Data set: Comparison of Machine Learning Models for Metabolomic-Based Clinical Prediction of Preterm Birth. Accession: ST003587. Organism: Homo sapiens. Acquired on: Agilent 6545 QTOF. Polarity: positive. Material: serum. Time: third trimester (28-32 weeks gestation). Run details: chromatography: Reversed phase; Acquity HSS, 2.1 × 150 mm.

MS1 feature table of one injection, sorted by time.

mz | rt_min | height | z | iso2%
240.129 | 7.44 | 1.9e3 | 2 | -
365.125 | 7.44 | 1.6e3 | 1 | 22
319.083 | 7.44 | 1.5e3 | - | -
349.157 | 7.44 | 1.0e3 | - | -
373.663 | 7.44 | 8.1e2 | 2 | -
357.192 | 7.44 | 6.5e2 | - | -
456.282 | 7.44 | 5.6e2 | - | -
275.032 | 7.44 | 5.4e2 | - | -
179.070 | 7.44 | 5.3e2 | - | -
230.144 | 7.45 | 2.3e3 | 2 | -
245.620 | 7.45 | 1.3e3 | - | -
388.088 | 7.45 | 1.1e3 | - | -
230.248 | 7.45 | 9.0e2 | - | -
366.181 | 7.45 | 8.1e2 | - | -
361.068 | 7.45 | 5.5e2 | - | -
276.157 | 7.45 | 7.7e2 | - | -
170.083 | 7.46 | 2.2e3 | - | -
150.072 | 7.47 | 2.3e3 | - | -
175.079 | 7.47 | 1.1e3 | - | -
129.057 | 7.47 | 1.0e3 | - | -
325.165 | 7.47 | 9.9e2 | - | -
172.028 | 7.47 | 9.5e2 | - | -
293.172 | 7.48 | 2.9e3 | - | -
245.115 | 7.48 | 2.4e3 | - | -
279.156 | 7.48 | 1.6e3 | 1 | -
307.151 | 7.48 | 1.2e3 | - | -
369.223 | 7.48 | 9.1e2 | - | -
112.990 | 7.48 | 5.2e2 | - | -
281.135 | 7.49 | 3.9e3 | - | -
318.075 | 7.49 | 1.1e3 | - | -
289.140 | 7.49 | 9.8e2 | - | -
310.201 | 7.49 | 5.4e2 | - | -
292.190 | 7.49 | 5.1e2 | - | -
313.197 | 7.49 | 3.2e3 | 1 | -
290.268 | 7.49 | 1.2e3 | - | -
385.182 | 7.49 | 8.5e2 | - | -
313.097 | 7.49 | 5.5e2 | - | -
259.129 | 7.50 | 1.3e3 | - | -
282.113 | 7.50 | 1.2e3 | - | -
233.151 | 7.50 | 6.4e2 | - | -
315.177 | 7.50 | 6.1e2 | - | -
359.203 | 7.50 | 6.4e2 | - | -
371.202 | 7.50 | 6.3e2 | - | -
277.141 | 7.51 | 2.5e3 | 1 | -
249.146 | 7.51 | 2.4e3 | 1 | -
223.169 | 7.51 | 9.0e2 | - | -
261.145 | 7.52 | 1.0e3 | - | -
247.130 | 7.52 | 2.3e3 | - | -
311.145 | 7.52 | 1.3e3 | - | -
243.158 | 7.52 | 8.4e2 | - | -
205.119 | 7.53 | 8.4e2 | - | -
295.187 | 7.53 | 2.8e3 | 1 | -
217.119 | 7.53 | 1.4e3 | - | -
211.131 | 7.54 | 2.9e3 | 1 | -
403.229 | 7.54 | 6.2e2 | - | -
506.305 | 7.55 | 1.4e3 | 2 | -
337.161 | 7.55 | 1.3e3 | - | -
550.832 | 7.55 | 5.1e2 | - | -
295.151 | 7.56 | 2.2e3 | 1 | -
418.253 | 7.57 | 1.6e3 | - | -
396.240 | 7.57 | 1.4e3 | - | -
367.210 | 7.57 | 9.2e2 | - | -
725.463 | 7.57 | 8.5e2 | - | -
184.169 | 7.57 | 8.1e2 | - | -
415.775 | 7.57 | 5.2e2 | - | -
462.279 | 7.58 | 1.8e3 | - | -
484.292 | 7.58 | 1.5e3 | 1 | -
528.318 | 7.58 | 1.2e3 | - | -
393.188 | 7.58 | 9.2e2 | - | -
418.754 | 7.58 | 8.0e2 | - | -
259.093 | 7.59 | 1.9e3 | 1 | -
440.266 | 7.59 | 1.9e3 | 2 | -
374.227 | 7.59 | 9.1e2 | 2 | -
481.814 | 7.59 | 5.2e2 | - | -
462.781 | 7.59 | 9.8e2 | - | -
550.331 | 7.59 | 8.9e2 | - | -
484.793 | 7.59 | 7.5e2 | - | -
769.490 | 7.59 | 6.5e2 | - | -
459.801 | 7.59 | 6.1e2 | - | -
329.156 | 7.59 | 5.5e2 | - | -
158.154 | 7.60 | 3.9e3 | 1 | -
528.820 | 7.60 | 6.0e2 | - | -
437.789 | 7.60 | 5.4e2 | - | -
396.742 | 7.60 | 5.7e2 | - | -
681.438 | 7.61 | 9.1e2 | - | -
637.412 | 7.61 | 8.3e2 | - | -
302.214 | 7.61 | 1.1e3 | - | -
275.124 | 7.61 | 8.0e2 | - | -
405.250 | 7.61 | 6.2e2 | - | -
239.125 | 7.62 | 1.4e3 | - | -
301.140 | 7.62 | 1.3e3 | - | -
221.151 | 7.62 | 7.3e2 | - | -
572.345 | 7.62 | 7.0e2 | - | -
239.162 | 7.63 | 7.3e2 | - | -
238.142 | 7.63 | 7.2e2 | - | -
593.385 | 7.63 | 6.6e2 | - | -
90.008 | 7.66 | 6.4e2 | - | -
225.128 | 7.66 | 1.0e3 | - | -
221.114 | 7.67 | 1.1e3 | - | -
506.337 | 7.68 | 2.3e3 | - | -
122.096 | 7.68 | 8.7e2 | - | -
500.378 | 7.68 | 8.4e2 | - | -
549.356 | 7.68 | 7.9e2 | - | -
249.109 | 7.68 | 6.3e2 | - | -
203.146 | 7.68 | 5.0e2 | - | -
219.135 | 7.69 | 1.1e3 | - | -
315.215 | 7.70 | 2.3e3 | 1 | -
548.339 | 7.70 | 2.0e3 | - | -
203.104 | 7.70 | 1.5e3 | - | -
68.993 | 7.70 | 8.0e2 | - | -
353.229 | 7.70 | 5.5e2 | - | -
206.118 | 7.71 | 1.5e3 | - | -
285.257 | 7.72 | 1.8e3 | 1 | -
268.188 | 7.72 | 1.7e3 | - | -
181.122 | 7.72 | 1.2e3 | - | -
343.295 | 7.72 | 1.1e3 | - | -
163.039 | 7.72 | 7.6e2 | - | -
231.063 | 7.73 | 1.8e3 | - | -
519.296 | 7.73 | 7.2e2 | - | -
229.199 | 7.74 | 5.4e2 | - | -
289.201 | 7.75 | 1.8e3 | 1 | -
162.127 | 7.75 | 5.8e2 | - | -
271.190 | 7.75 | 1.9e3 | - | -
184.591 | 7.75 | 7.4e2 | - | -
180.101 | 7.75 | 7.3e2 | - | -
213.128 | 7.76 | 1.0e3 | - | -
329.194 | 7.77 | 8.4e2 | - | -
448.303 | 7.79 | 7.0e2 | - | -
333.165 | 7.79 | 6.8e2 | - | -
223.168 | 7.79 | 6.2e2 | - | -
363.213 | 7.79 | 6.7e2 | - | -
316.187 | 7.80 | 9.0e2 | - | -
470.286 | 7.80 | 5.0e2 | - | -
281.172 | 7.81 | 1.9e3 | 1 | -
172.169 | 7.81 | 1.3e3 | - | -
405.187 | 7.84 | 2.1e3 | 1 | -
208.065 | 7.84 | 6.9e2 | - | -
255.191 | 7.85 | 6.4e2 | - | -
180.136 | 7.85 | 2.2e3 | - | -
413.136 | 7.85 | 7.5e2 | - | -
251.125 | 7.86 | 1.4e3 | - | -
351.214 | 7.86 | 1.2e3 | 1 | -
224.604 | 7.86 | 5.7e2 | - | -
391.208 | 7.86 | 1.9e3 | 1 | -
483.255 | 7.86 | 1.3e3 | 1 | -
247.167 | 7.86 | 7.2e2 | - | -
230.248 | 7.87 | 3.5e3 | 1 | -
411.198 | 7.87 | 1.0e3 | - | -
109.101 | 7.87 | 9.4e2 | - | -
623.390 | 7.87 | 6.9e2 | - | -
431.260 | 7.89 | 1.9e3 | 1 | -
337.162 | 7.89 | 8.4e2 | - | -
293.135 | 7.89 | 8.3e2 | - | -
535.338 | 7.90 | 1.5e3 | - | -
442.335 | 7.90 | 5.4e2 | - | -
279.193 | 7.90 | 8.6e2 | - | -
492.318 | 7.90 | 5.2e2 | - | -
510.835 | 7.90 | 5.0e2 | - | -
557.339 | 7.91 | 9.8e2 | 2 | -
228.269 | 7.91 | 5.6e2 | - | -
447.289 | 7.91 | 2.8e3 | - | -
403.264 | 7.91 | 2.7e3 | 1 | -
102.970 | 7.91 | 2.2e3 | - | -
295.151 | 7.92 | 1.2e3 | - | -
322.200 | 7.92 | 6.4e2 | - | -
579.853 | 7.92 | 5.1e2 | - | -
503.318 | 7.92 | 2.1e3 | - | -
583.253 | 7.93 | 7.2e2 | - | -
601.365 | 7.93 | 7.2e2 | - | -
513.313 | 7.94 | 1.2e3 | 2 | -
491.802 | 7.94 | 7.2e2 | - | -
491.313 | 7.94 | 2.2e3 | - | -
579.364 | 7.94 | 1.1e3 | - | -
236.073 | 7.94 | 8.7e2 | - | -
239.162 | 7.95 | 1.9e3 | - | -
179.014 | 7.95 | 1.8e3 | 2 | -
315.213 | 7.95 | 9.1e2 | - | -
328.151 | 7.95 | 7.1e2 | - | -
319.989 | 7.95 | 5.5e2 | - | -
178.014 | 7.95 | 3.8e3 | 2 | -
258.534 | 7.95 | 3.7e3 | 2 | -
347.041 | 7.95 | 2.7e3 | 2 | -
302.999 | 7.95 | 2.1e3 | 1 | -
147.011 | 7.95 | 1.9e3 | - | -
150.016 | 7.95 | 1.4e3 | - | -
198.974 | 7.95 | 9.9e2 | - | -
266.519 | 7.95 | 8.2e2 | - | -
535.828 | 7.95 | 6.9e2 | - | -
171.027 | 7.95 | 6.5e2 | - | -
247.026 | 7.95 | 6.0e2 | - | -
162.038 | 7.95 | 5.9e2 | - | -
335.974 | 7.95 | 5.2e2 | - | -
138.006 | 7.96 | 2.0e3 | - | -
180.012 | 7.96 | 8.2e2 | - | -
359.239 | 7.96 | 8.1e2 | - | -
459.068 | 7.96 | 8.0e2 | - | -
239.021 | 7.96 | 7.1e2 | - | -
456.061 | 7.96 | 7.0e2 | - | -
95.049 | 7.96 | 6.7e2 | - | -
175.024 | 7.96 | 6.7e2 | - | -
259.533 | 7.96 | 6.2e2 | - | -
307.979 | 7.96 | 5.6e2 | - | -
219.047 | 7.96 | 3.2e3 | 1 | -
339.177 | 7.96 | 9.0e2 | - | -
321.166 | 7.97 | 1.4e3 | - | -
150.513 | 7.97 | 6.3e2 | - | -
243.135 | 7.97 | 5.7e2 | - | -
303.156 | 7.97 | 2.3e3 | 1 | -
469.789 | 7.97 | 7.3e2 | - | -
321.107 | 7.98 | 6.4e2 | - | -
292.188 | 7.98 | 6.4e2 | - | -
385.221 | 7.99 | 3.1e3 | 1 | -
225.196 | 7.99 | 1.6e3 | - | -
469.287 | 7.99 | 1.5e3 | 1 | -
402.247 | 7.99 | 8.3e2 | - | -
423.178 | 7.99 | 7.4e2 | - | -
172.169 | 8.00 | 2.9e3 | 1 | -
447.775 | 8.00 | 7.1e2 | - | -
247.177 | 8.00 | 5.1e2 | - | -
367.210 | 8.00 | 2.2e3 | 1 | -
212.088 | 8.00 | 1.1e3 | - | -
379.208 | 8.00 | 1.0e3 | - | -
273.145 | 8.01 | 1.4e3 | - | -
425.762 | 8.01 | 5.2e2 | - | -
84.959 | 8.03 | 2.2e3 | - | -
130.966 | 8.03 | 1.3e3 | - | -
251.162 | 8.03 | 8.8e2 | - | -
249.146 | 8.04 | 3.2e3 | 1 | -
425.260 | 8.04 | 1.2e3 | - | -
281.135 | 8.04 | 5.4e2 | - | -
222.154 | 8.05 | 7.1e2 | - | -
385.138 | 8.05 | 1.3e3 | - | -
247.130 | 8.06 | 1.9e3 | - | -
225.148 | 8.06 | 1.1e3 | - | -
78.997 | 8.07 | 8.2e2 | - | -
345.215 | 8.07 | 5.4e2 | - | -
209.153 | 8.08 | 1.0e3 | - | -
223.130 | 8.08 | 1.0e3 | - | -
332.182 | 8.08 | 5.7e2 | - | -
447.277 | 8.08 | 1.0e3 | - | -
381.234 | 8.08 | 5.7e2 | - | -
261.109 | 8.10 | 1.6e3 | - | -
119.960 | 8.10 | 5.8e2 | - | -
178.123 | 8.11 | 2.2e3 | - | -
307.187 | 8.11 | 1.7e3 | 1 | -
403.251 | 8.11 | 1.2e3 | - | -
373.273 | 8.11 | 1.1e3 | - | -
135.945 | 8.11 | 1.1e3 | - | -
355.262 | 8.11 | 9.3e2 | - | -
431.275 | 8.11 | 6.9e2 | - | -
330.167 | 8.11 | 5.5e2 | - | -
461.271 | 8.11 | 5.0e2 | - | -
385.221 | 8.12 | 3.0e3 | 1 | -
402.248 | 8.12 | 1.8e3 | - | -
232.601 | 8.12 | 8.5e2 | - | -
224.125 | 8.12 | 5.8e2 | - | -
423.177 | 8.12 | 5.8e2 | - | -
225.128 | 8.12 | 5.6e2 | - | -
212.088 | 8.12 | 2.8e3 | 2 | -
367.210 | 8.12 | 2.5e3 | 1 | -
469.173 | 8.12 | 5.8e2 | - | -
417.245 | 8.12 | 5.2e2 | - | -
425.213 | 8.13 | 1.5e3 | 1 | -
435.234 | 8.13 | 5.0e2 | - | -
158.962 | 8.15 | 1.9e3 | - | -
265.104 | 8.15 | 1.4e3 | - | -
271.130 | 8.15 | 9.3e2 | - | -
325.161 | 8.16 | 1.4e3 | - | -
70.012 | 8.17 | 2.3e3 | - | -
323.182 | 8.17 | 5.1e2 | - | -
369.224 | 8.18 | 2.8e3 | 1 | -
305.171 | 8.18 | 9.6e2 | - | -
81.520 | 8.18 | 2.4e3 | - | -
265.141 | 8.18 | 1.1e3 | - | -
337.161 | 8.18 | 9.7e2 | - | -
307.151 | 8.19 | 1.0e3 | - | -
140.068 | 8.19 | 8.0e2 | - | -
201.079 | 8.19 | 7.1e2 | - | -
257.070 | 8.20 | 1.0e3 | - | -
472.302 | 8.21 | 3.2e3 | 1 | -
450.320 | 8.21 | 1.5e3 | 1 | -
414.299 | 8.21 | 1.4e3 | 1 | -
432.310 | 8.21 | 1.2e3 | 1 | -
305.208 | 8.21 | 7.8e2 | - | -
353.156 | 8.21 | 1.4e3 | - | -
179.143 | 8.21 | 1.3e3 | - | -
347.266 | 8.21 | 5.5e2 | - | -
244.637 | 8.22 | 8.3e2 | 2 | -
607.396 | 8.22 | 7.3e2 | - | -
223.167 | 8.22 | 6.0e2 | - | -
302.304 | 8.22 | 2.3e3 | 1 | -
265.176 | 8.22 | 1.3e3 | - | -
606.382 | 8.23 | 1.6e3 | - | -
558.419 | 8.23 | 8.0e2 | - | -
201.185 | 8.23 | 5.3e2 | - | -
219.135 | 8.24 | 2.5e3 | - | -
309.130 | 8.24 | 1.9e3 | 1 | -
608.374 | 8.24 | 7.3e2 | - | -
630.386 | 8.24 | 5.5e2 | 2 | -
155.570 | 8.24 | 5.1e2 | - | -
176.142 | 8.25 | 1.8e3 | - | -
253.140 | 8.25 | 1.0e3 | - | -
343.207 | 8.25 | 9.3e2 | - | -
275.123 | 8.25 | 6.5e2 | - | -
264.097 | 8.25 | 5.7e2 | - | -
387.179 | 8.26 | 2.2e3 | 1 | -
586.360 | 8.26 | 8.0e2 | 2 | -
323.145 | 8.26 | 7.2e2 | - | -
404.205 | 8.27 | 1.5e3 | - | -
425.135 | 8.27 | 1.4e3 | 1 | -
316.187 | 8.27 | 6.7e2 | - | -
432.238 | 8.27 | 6.1e2 | - | -
291.205 | 8.28 | 8.7e2 | - | -
349.162 | 8.28 | 7.0e2 | - | -
259.130 | 8.29 | 2.0e3 | - | -
564.347 | 8.29 | 8.8e2 | 2 | -
269.208 | 8.29 | 8.4e2 | - | -
759.427 | 8.29 | 6.3e2 | - | -
262.177 | 8.30 | 1.2e3 | - | -
285.205 | 8.31 | 2.3e3 | 1 | -
303.216 | 8.31 | 1.7e3 | 1 | -
295.151 | 8.31 | 1.4e3 | - | -
191.599 | 8.31 | 7.1e2 | - | -
520.321 | 8.31 | 1.3e3 | - | -
335.182 | 8.31 | 1.3e3 | - | -
347.180 | 8.31 | 6.4e2 | - | -
321.202 | 8.31 | 5.2e2 | - | -
542.334 | 8.32 | 1.3e3 | 2 | -
253.177 | 8.33 | 1.5e3 | - | -
520.822 | 8.33 | 6.5e2 | - | -
396.240 | 8.33 | 6.0e2 | - | -
305.208 | 8.34 | 8.5e2 | - | -
280.190 | 8.34 | 8.1e2 | - | -
374.226 | 8.34 | 5.0e2 | - | -
275.161 | 8.34 | 2.9e3 | 1 | -
198.185 | 8.34 | 1.2e3 | - | -
313.234 | 8.34 | 5.5e2 | - | -
309.130 | 8.35 | 1.3e3 | - | -
89.008 | 8.35 | 5.7e2 | - | -
279.192 | 8.37 | 1.8e3 | - | -
235.130 | 8.37 | 7.0e2 | - | -
191.106 | 8.37 | 5.6e2 | - | -
412.320 | 8.37 | 5.3e2 | - | -
498.308 | 8.37 | 1.2e3 | 2 | -
476.185 | 8.38 | 1.6e3 | - | -
255.156 | 8.38 | 1.3e3 | - | -
637.409 | 8.38 | 1.1e3 | 1 | -
233.590 | 8.38 | 1.0e3 | - | -
281.172 | 8.38 | 9.3e2 | - | -
208.065 | 8.38 | 7.3e2 | - | -
123.080 | 8.38 | 5.6e2 | - | -
224.604 | 8.38 | 3.3e3 | 2 | -
388.200 | 8.38 | 2.6e3 | 2 | -
453.178 | 8.38 | 1.8e3 | 1 | -
459.195 | 8.38 | 1.4e3 | - | -
175.111 | 8.38 | 1.2e3 | - | -
232.590 | 8.38 | 1.1e3 | - | -
203.107 | 8.38 | 6.4e2 | - | -
470.168 | 8.38 | 5.3e2 | - | -
221.117 | 8.39 | 2.1e3 | 1 | -
333.166 | 8.39 | 8.5e2 | - | -
428.747 | 8.39 | 7.8e2 | 2 | -
449.166 | 8.39 | 7.0e2 | - | -
161.096 | 8.39 | 5.5e2 | - | -
681.436 | 8.39 | 7.4e2 | - | -
342.176 | 8.39 | 6.0e2 | - | -
840.520 | 8.39 | 5.7e2 | - | -
178.581 | 8.40 | 1.7e3 | 2 | -
262.144 | 8.40 | 1.5e3 | - | -
244.637 | 8.40 | 9.4e2 | - | -
265.148 | 8.40 | 5.2e2 | - | -
414.298 | 8.40 | 3.6e3 | 1 | -
315.135 | 8.40 | 3.1e3 | 2 | -
432.309 | 8.40 | 2.2e3 | 1 | -
355.682 | 8.40 | 6.6e2 | 2 | -
339.153 | 8.41 | 1.8e3 | - | -
233.153 | 8.41 | 1.4e3 | - | -
494.284 | 8.41 | 6.6e2 | - | -
102.994 | 8.41 | 6.1e2 | - | -
367.172 | 8.42 | 3.7e3 | 1 | -
242.070 | 8.42 | 2.9e3 | 2 | -
121.028 | 8.42 | 1.0e3 | - | -
159.525 | 8.42 | 6.9e2 | - | -
531.219 | 8.42 | 6.5e2 | - | -
353.114 | 8.42 | 5.6e2 | - | -
278.116 | 8.42 | 5.5e2 | - | -
307.048 | 8.42 | 3.5e3 | 1 | -
269.172 | 8.42 | 2.0e3 | 1 | -
172.052 | 8.42 | 1.5e3 | 2 | -
476.295 | 8.42 | 1.1e3 | 2 | -
181.038 | 8.42 | 9.3e2 | - | -
347.182 | 8.42 | 8.7e2 | - | -
324.038 | 8.42 | 6.6e2 | - | -
140.031 | 8.42 | 6.3e2 | - | -
261.052 | 8.42 | 5.5e2 | - | -
593.385 | 8.43 | 1.6e3 | - | -
340.023 | 8.43 | 9.8e2 | - | -
454.281 | 8.43 | 9.5e2 | 2 | -
549.360 | 8.43 | 2.2e3 | - | -
137.523 | 8.43 | 7.2e2 | - | -
